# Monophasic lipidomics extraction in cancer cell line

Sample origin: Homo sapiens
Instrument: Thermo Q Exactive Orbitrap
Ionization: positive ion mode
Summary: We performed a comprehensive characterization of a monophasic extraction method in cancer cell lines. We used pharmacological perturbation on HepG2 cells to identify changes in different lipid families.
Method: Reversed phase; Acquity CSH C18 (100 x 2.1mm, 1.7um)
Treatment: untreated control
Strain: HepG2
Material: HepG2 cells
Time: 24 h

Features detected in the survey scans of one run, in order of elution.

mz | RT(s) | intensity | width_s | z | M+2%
992.8532 | 862 | 3.0e5 | 10 | - | -
663.4527 | 862 | 2.7e5 | 8 | - | -
955.7684 | 863 | 1.1e6 | 5 | 1 | -
1020.8977 | 863 | 1.1e6 | 4 | 1 | -
994.8754 | 863 | 8.0e5 | 4 | 1 | -
929.7550 | 863 | 5.2e5 | 4 | - | -
947.9419 | 863 | 3.8e5 | 3 | - | -
961.9609 | 863 | 3.1e5 | 2 | - | -
591.5337 | 864 | 4.2e5 | 9 | - | -
961.6818 | 864 | 3.1e5 | 5 | - | -
841.7259 | 865 | 4.3e6 | 9 | 1 | 23
589.5189 | 865 | 1.9e6 | 6 | 1 | -
889.8956 | 865 | 1.2e6 | 5 | - | -
845.7627 | 865 | 6.6e5 | 3 | - | -
537.4879 | 865 | 5.8e5 | 8 | 1 | -
988.7064 | 865 | 5.6e5 | 5 | 1 | -
863.1225 | 865 | 3.8e5 | 4 | 3 | -
1121.9964 | 865 | 2.6e5 | 9 | - | -
836.1364 | 865 | 2.2e5 | 5 | - | -
563.5035 | 865 | 2.8e6 | 6 | 1 | 9
883.7144 | 865 | 2.6e6 | 6 | 1 | 25
909.7309 | 865 | 1.5e6 | 8 | 1 | 28
857.6985 | 865 | 9.3e5 | 5 | 1 | -
990.8424 | 865 | 5.5e5 | 9 | 1 | -
1013.7114 | 866 | 6.6e5 | 7 | 1 | -
760.5866 | 866 | 2.7e5 | 6 | - | -
1022.9098 | 867 | 3.2e6 | 7 | 1 | 27
987.7031 | 867 | 7.3e5 | 6 | - | -
957.7869 | 868 | 2.3e6 | 7 | 1 | 25
1036.9275 | 868 | 9.0e5 | 7 | 1 | 43
927.9160 | 868 | 6.5e5 | 4 | - | -
973.7597 | 868 | 4.9e5 | 5 | 1 | -
1062.9433 | 868 | 4.8e5 | 7 | - | -
889.8776 | 868 | 4.6e5 | 6 | - | -
927.8966 | 868 | 4.0e5 | 3 | - | -
999.7752 | 868 | 3.0e5 | 5 | - | -
1010.9091 | 868 | 2.6e6 | 8 | 1 | 29
999.6994 | 868 | 2.3e5 | 3 | - | -
482.4048 | 868 | 2.2e5 | 13 | - | -
700.6252 | 868 | 2.0e5 | 13 | - | -
